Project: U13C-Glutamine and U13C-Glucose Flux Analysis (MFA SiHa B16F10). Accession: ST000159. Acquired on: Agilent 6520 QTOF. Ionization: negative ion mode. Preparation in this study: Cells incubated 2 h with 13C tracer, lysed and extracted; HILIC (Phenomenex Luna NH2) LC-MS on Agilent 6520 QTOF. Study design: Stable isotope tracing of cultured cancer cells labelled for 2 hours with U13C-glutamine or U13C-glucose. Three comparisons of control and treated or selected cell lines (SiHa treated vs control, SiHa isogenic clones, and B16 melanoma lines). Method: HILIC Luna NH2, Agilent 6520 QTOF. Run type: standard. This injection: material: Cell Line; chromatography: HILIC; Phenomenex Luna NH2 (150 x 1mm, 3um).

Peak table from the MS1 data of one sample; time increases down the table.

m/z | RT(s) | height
577.823 | 1381 | 2.3e3
318.156 | 1381 | 1.5e3
554.818 | 1382 | 1.4e3
657.795 | 1382 | 1.3e3
806.990 | 1382 | 1.2e3
517.854 | 1383 | 2.2e3
374.858 | 1383 | 1.3e3
520.852 | 1383 | 1.3e3
448.997 | 1383 | 1.1e3
639.784 | 1383 | 1.0e3
478.847 | 1384 | 1.2e3
254.913 | 1384 | 1.2e3
494.935 | 1384 | 1.1e3
658.794 | 1384 | 9.5e2
454.800 | 1385 | 1.1e3
459.834 | 1385 | 1.0e3
422.994 | 1385 | 9.2e2
435.980 | 1386 | 9.2e2
314.889 | 1387 | 2.0e3
596.804 | 1387 | 1.4e3
225.051 | 1387 | 1.0e3
444.952 | 1387 | 9.9e2
202.061 | 1388 | 1.2e3
286.921 | 1388 | 1.0e3
378.818 | 1388 | 9.7e2
355.860 | 1388 | 9.6e2
417.876 | 1388 | 9.2e2
259.925 | 1389 | 1.6e3
314.993 | 1389 | 1.3e3
211.082 | 1389 | 1.1e3
260.924 | 1389 | 1.0e3
236.914 | 1389 | 1.0e3
296.087 | 1389 | 9.6e2
551.802 | 1390 | 1.3e3
380.907 | 1390 | 9.5e2
494.943 | 1391 | 1.0e3
358.006 | 1391 | 1.0e3
637.790 | 1391 | 1.0e3
339.903 | 1392 | 1.7e3
276.891 | 1392 | 1.6e3
138.943 | 1392 | 1.4e3
478.845 | 1392 | 1.2e3
340.984 | 1392 | 1.2e3
175.168 | 1392 | 1.1e3
332.989 | 1392 | 9.6e2
291.106 | 1393 | 1.6e3
176.945 | 1393 | 1.5e3
448.991 | 1393 | 1.2e3
361.193 | 1393 | 1.1e3
413.052 | 1393 | 1.0e3
350.919 | 1394 | 9.3e2
271.100 | 1395 | 1.9e3
657.791 | 1395 | 1.1e3
442.874 | 1395 | 9.5e2
296.892 | 1396 | 1.2e3
630.793 | 1397 | 1.6e3
234.083 | 1397 | 1.0e3
361.188 | 1397 | 9.9e2
492.808 | 1398 | 1.9e3
259.929 | 1398 | 1.7e3
240.876 | 1398 | 1.5e3
369.007 | 1398 | 1.0e3
397.050 | 1398 | 9.7e2
116.972 | 1398 | 9.7e2
353.130 | 1399 | 1.1e3
432.273 | 1399 | 1.0e3
574.183 | 1399 | 9.1e2
260.926 | 1400 | 1.1e3
705.993 | 1400 | 1.1e3
560.808 | 1400 | 9.7e2
477.849 | 1401 | 2.0e3
657.799 | 1401 | 1.2e3
1001.920 | 1402 | 1.5e3
340.986 | 1402 | 1.4e3
313.902 | 1403 | 1.5e3
450.936 | 1403 | 1.5e3
202.058 | 1403 | 1.3e3
177.043 | 1405 | 2.2e3
194.911 | 1405 | 2.0e3
672.751 | 1405 | 1.6e3
237.875 | 1405 | 1.1e3
438.785 | 1405 | 1.0e3
191.027 | 1406 | 2.1e3
233.051 | 1406 | 1.3e3
259.929 | 1407 | 1.5e3
734.767 | 1407 | 1.4e3
705.998 | 1407 | 1.1e3
264.957 | 1408 | 2.0e3
410.879 | 1408 | 1.1e3
413.057 | 1408 | 1.1e3
574.189 | 1408 | 9.6e2
579.821 | 1409 | 2.0e3
404.983 | 1409 | 1.2e3
175.963 | 1409 | 1.1e3
658.794 | 1409 | 1.0e3
358.009 | 1409 | 1.0e3
276.885 | 1410 | 1.8e3
551.807 | 1410 | 1.7e3
254.916 | 1410 | 1.5e3
580.818 | 1410 | 1.4e3
254.029 | 1410 | 9.8e2
369.012 | 1410 | 9.2e2
560.172 | 1411 | 1.6e3
516.805 | 1411 | 1.4e3
175.167 | 1411 | 1.1e3
208.940 | 1411 | 9.6e2
191.023 | 1412 | 1.9e3
296.885 | 1412 | 1.1e3
501.843 | 1412 | 1.0e3
358.004 | 1412 | 9.5e2
444.963 | 1412 | 9.5e2
176.946 | 1413 | 1.4e3
630.790 | 1414 | 1.6e3
655.791 | 1414 | 1.3e3
374.860 | 1414 | 1.3e3
116.968 | 1414 | 9.2e2
334.149 | 1415 | 1.7e3
271.096 | 1415 | 1.5e3
235.926 | 1417 | 1.2e3
378.819 | 1417 | 1.0e3
372.962 | 1418 | 1.7e3
364.569 | 1418 | 1.1e3
392.854 | 1418 | 1.1e3
454.806 | 1418 | 1.0e3
494.941 | 1421 | 9.6e2
286.917 | 1422 | 1.1e3
332.893 | 1423 | 1.3e3
176.942 | 1424 | 1.5e3
314.985 | 1424 | 1.0e3
348.924 | 1425 | 1.7e3
346.022 | 1426 | 1.1e3
256.966 | 1427 | 1.9e3
438.963 | 1427 | 1.5e3
380.911 | 1427 | 1.2e3
270.946 | 1428 | 2.2e3
313.997 | 1428 | 1.5e3
515.953 | 1428 | 1.4e3
374.862 | 1428 | 1.3e3
413.058 | 1428 | 1.2e3
208.939 | 1428 | 1.1e3
652.232 | 1428 | 1.1e3
516.947 | 1428 | 9.9e2
282.073 | 1428 | 9.6e2
596.795 | 1429 | 1.8e3
240.879 | 1429 | 1.5e3
494.934 | 1429 | 9.9e2
330.909 | 1430 | 2.3e3
404.985 | 1430 | 1.8e3
332.995 | 1430 | 1.3e3
254.913 | 1430 | 1.3e3
452.818 | 1430 | 1.0e3
334.943 | 1430 | 9.9e2
276.108 | 1430 | 9.5e2
257.934 | 1431 | 2.3e3
314.888 | 1431 | 2.3e3
256.968 | 1431 | 2.0e3
340.985 | 1431 | 1.4e3
133.004 | 1431 | 1.1e3
631.794 | 1431 | 1.1e3
259.926 | 1432 | 1.8e3
240.876 | 1432 | 1.7e3
168.969 | 1432 | 1.3e3
238.877 | 1432 | 1.3e3
358.008 | 1432 | 9.5e2
656.795 | 1433 | 2.2e3
339.901 | 1433 | 1.7e3
551.797 | 1433 | 1.6e3
374.856 | 1433 | 1.5e3
316.932 | 1433 | 1.5e3
175.961 | 1433 | 1.2e3
313.905 | 1434 | 1.4e3
377.191 | 1434 | 1.1e3
211.076 | 1434 | 1.1e3
294.110 | 1434 | 9.3e2
477.844 | 1435 | 2.5e3
257.930 | 1435 | 2.4e3
551.804 | 1435 | 1.7e3
225.049 | 1435 | 1.1e3
369.007 | 1435 | 9.4e2
275.887 | 1436 | 2.2e3
138.940 | 1436 | 2.1e3
392.858 | 1436 | 1.2e3
286.057 | 1436 | 1.1e3
432.266 | 1436 | 1.1e3
192.075 | 1437 | 2.1e3
373.871 | 1437 | 1.9e3
210.978 | 1437 | 1.3e3
355.863 | 1437 | 1.2e3
317.903 | 1437 | 1.2e3
560.674 | 1438 | 1.6e3
282.070 | 1438 | 1.3e3
705.996 | 1438 | 1.2e3
168.973 | 1438 | 9.9e2
273.015 | 1439 | 1.6e3
332.896 | 1439 | 1.3e3
236.912 | 1439 | 1.2e3
413.053 | 1439 | 1.0e3
350.918 | 1439 | 9.3e2
276.885 | 1440 | 2.1e3
254.918 | 1440 | 1.4e3
521.985 | 1440 | 1.3e3
378.823 | 1440 | 1.1e3
468.859 | 1440 | 1.1e3
1121.337 | 1440 | 1.1e3
726.786 | 1440 | 9.6e2
313.901 | 1441 | 1.3e3
202.063 | 1441 | 1.2e3
194.934 | 1442 | 2.0e3
438.969 | 1442 | 1.6e3
220.071 | 1442 | 9.8e2
234.085 | 1442 | 9.4e2
596.801 | 1443 | 1.5e3
390.874 | 1443 | 1.3e3
320.168 | 1443 | 9.9e2
439.885 | 1444 | 1.2e3
276.106 | 1445 | 1.0e3
538.811 | 1445 | 9.5e2
450.941 | 1446 | 1.6e3
983.003 | 1447 | 1.2e3
806.998 | 1447 | 1.1e3
494.940 | 1447 | 1.1e3
286.920 | 1447 | 9.6e2
255.018 | 1447 | 9.5e2
271.095 | 1448 | 1.6e3
254.916 | 1448 | 1.5e3
286.054 | 1448 | 1.1e3
174.063 | 1449 | 2.4e3
516.801 | 1449 | 1.4e3
765.604 | 1449 | 1.1e3
133.009 | 1449 | 9.5e2
340.984 | 1450 | 1.4e3
353.125 | 1450 | 1.1e3
275.889 | 1451 | 2.1e3
296.891 | 1451 | 1.4e3
170.009 | 1451 | 1.2e3
260.926 | 1451 | 1.1e3
441.877 | 1451 | 1.1e3
276.113 | 1451 | 1.1e3
194.935 | 1452 | 2.1e3
614.788 | 1453 | 1.3e3
296.087 | 1453 | 9.7e2
256.965 | 1454 | 2.0e3
358.008 | 1455 | 1.1e3
116.967 | 1455 | 1.1e3
516.808 | 1456 | 1.4e3
178.990 | 1456 | 1.2e3
592.927 | 1456 | 1.0e3
316.929 | 1456 | 9.9e2
254.032 | 1457 | 9.6e2
804.764 | 1457 | 9.3e2
194.911 | 1458 | 2.1e3
209.074 | 1458 | 1.4e3
390.874 | 1458 | 1.1e3
510.807 | 1458 | 1.0e3
237.879 | 1458 | 9.8e2
133.007 | 1459 | 9.2e2
240.879 | 1460 | 1.2e3
416.882 | 1461 | 2.3e3
291.108 | 1461 | 1.8e3
168.972 | 1461 | 1.1e3
434.977 | 1462 | 1.9e3
382.054 | 1462 | 9.8e2
657.792 | 1463 | 1.1e3
178.991 | 1463 | 1.0e3
478.846 | 1464 | 1.2e3
286.053 | 1464 | 1.1e3
319.895 | 1464 | 9.4e2
690.764 | 1465 | 1.5e3
170.008 | 1465 | 1.2e3
432.270 | 1465 | 1.0e3
357.000 | 1466 | 2.4e3
408.888 | 1466 | 2.0e3
708.777 | 1466 | 1.5e3
631.789 | 1466 | 1.0e3
282.072 | 1466 | 9.8e2
250.082 | 1466 | 9.7e2
268.091 | 1466 | 9.5e2
765.104 | 1467 | 2.1e3
332.993 | 1467 | 1.5e3
332.897 | 1467 | 1.4e3
346.024 | 1467 | 1.1e3
452.818 | 1467 | 1.1e3
289.122 | 1467 | 1.0e3
499.851 | 1467 | 9.9e2
234.084 | 1467 | 9.8e2
146.034 | 1468 | 2.0e3
276.932 | 1468 | 1.1e3
296.085 | 1468 | 9.9e2
295.895 | 1469 | 2.5e3
630.792 | 1469 | 1.9e3
260.926 | 1469 | 1.6e3
340.990 | 1469 | 1.5e3
654.748 | 1469 | 1.4e3
211.075 | 1469 | 1.1e3
311.061 | 1469 | 1.0e3
390.870 | 1470 | 1.6e3
391.969 | 1470 | 1.4e3
478.844 | 1470 | 1.3e3
515.953 | 1470 | 1.3e3
439.882 | 1470 | 1.2e3
453.802 | 1470 | 9.3e2
276.885 | 1471 | 2.2e3
257.933 | 1471 | 2.2e3
254.915 | 1471 | 1.8e3
314.988 | 1471 | 1.4e3
404.985 | 1472 | 1.8e3
450.936 | 1472 | 1.7e3
468.853 | 1472 | 1.3e3
276.108 | 1472 | 1.3e3
380.910 | 1472 | 9.6e2
551.801 | 1473 | 1.7e3
220.069 | 1473 | 1.0e3
120.029 | 1473 | 9.4e2
656.793 | 1474 | 1.8e3
655.785 | 1474 | 1.1e3
257.935 | 1475 | 1.9e3
116.970 | 1475 | 1.3e3
133.006 | 1475 | 1.1e3
332.007 | 1475 | 1.1e3
317.900 | 1475 | 1.0e3
448.996 | 1475 | 9.7e2
271.096 | 1476 | 1.9e3
434.976 | 1476 | 1.8e3
516.807 | 1476 | 1.3e3
208.942 | 1476 | 9.3e2
210.975 | 1476 | 9.2e2
168.969 | 1477 | 1.9e3
432.264 | 1477 | 9.4e2
553.821 | 1478 | 2.5e3
554.821 | 1478 | 2.0e3
358.008 | 1478 | 1.2e3
346.025 | 1478 | 1.1e3
400.866 | 1478 | 1.1e3
248.979 | 1478 | 1.0e3
275.887 | 1479 | 2.5e3
596.791 | 1479 | 1.9e3
255.239 | 1479 | 1.2e3
339.902 | 1480 | 1.8e3
453.809 | 1480 | 1.0e3
270.945 | 1481 | 2.4e3
372.957 | 1481 | 2.1e3
629.754 | 1481 | 1.1e3
459.834 | 1481 | 9.4e2
632.794 | 1481 | 9.2e2
314.986 | 1482 | 1.5e3
356.044 | 1482 | 1.3e3
454.803 | 1482 | 1.1e3
658.797 | 1482 | 9.2e2
202.059 | 1483 | 1.5e3
332.896 | 1483 | 1.4e3
332.990 | 1483 | 1.3e3
191.024 | 1484 | 1.9e3
175.962 | 1484 | 1.4e3
494.939 | 1484 | 1.1e3
655.782 | 1484 | 1.0e3
968.007 | 1484 | 9.7e2
361.191 | 1484 | 9.3e2
672.755 | 1485 | 1.9e3
579.819 | 1485 | 1.6e3
254.027 | 1485 | 1.5e3
296.891 | 1485 | 1.3e3
577.818 | 1485 | 1.3e3
176.943 | 1485 | 1.1e3
510.066 | 1485 | 9.6e2
277.124 | 1486 | 1.4e3
340.986 | 1487 | 1.6e3
614.788 | 1487 | 1.5e3
235.923 | 1487 | 1.4e3
210.978 | 1487 | 1.1e3
415.057 | 1487 | 1.0e3
334.150 | 1488 | 2.0e3
313.902 | 1488 | 1.9e3
537.811 | 1488 | 1.8e3
318.154 | 1488 | 1.7e3
314.891 | 1488 | 1.5e3
273.017 | 1488 | 1.2e3
332.994 | 1488 | 1.1e3
433.838 | 1488 | 1.1e3
238.878 | 1488 | 1.1e3
220.071 | 1488 | 1.1e3
630.784 | 1489 | 1.9e3
399.868 | 1489 | 1.8e3
259.927 | 1489 | 1.6e3
433.835 | 1489 | 9.4e2
240.876 | 1490 | 1.9e3
238.875 | 1490 | 1.4e3
422.995 | 1490 | 1.3e3
438.970 | 1490 | 1.3e3
208.938 | 1490 | 1.2e3
237.877 | 1490 | 1.1e3
390.868 | 1491 | 1.7e3
254.914 | 1491 | 1.5e3
392.964 | 1491 | 1.2e3
350.921 | 1491 | 1.0e3
674.771 | 1491 | 9.4e2
373.868 | 1492 | 1.3e3
194.910 | 1493 | 2.5e3
392.861 | 1493 | 1.2e3
629.754 | 1493 | 1.1e3
516.951 | 1493 | 9.3e2
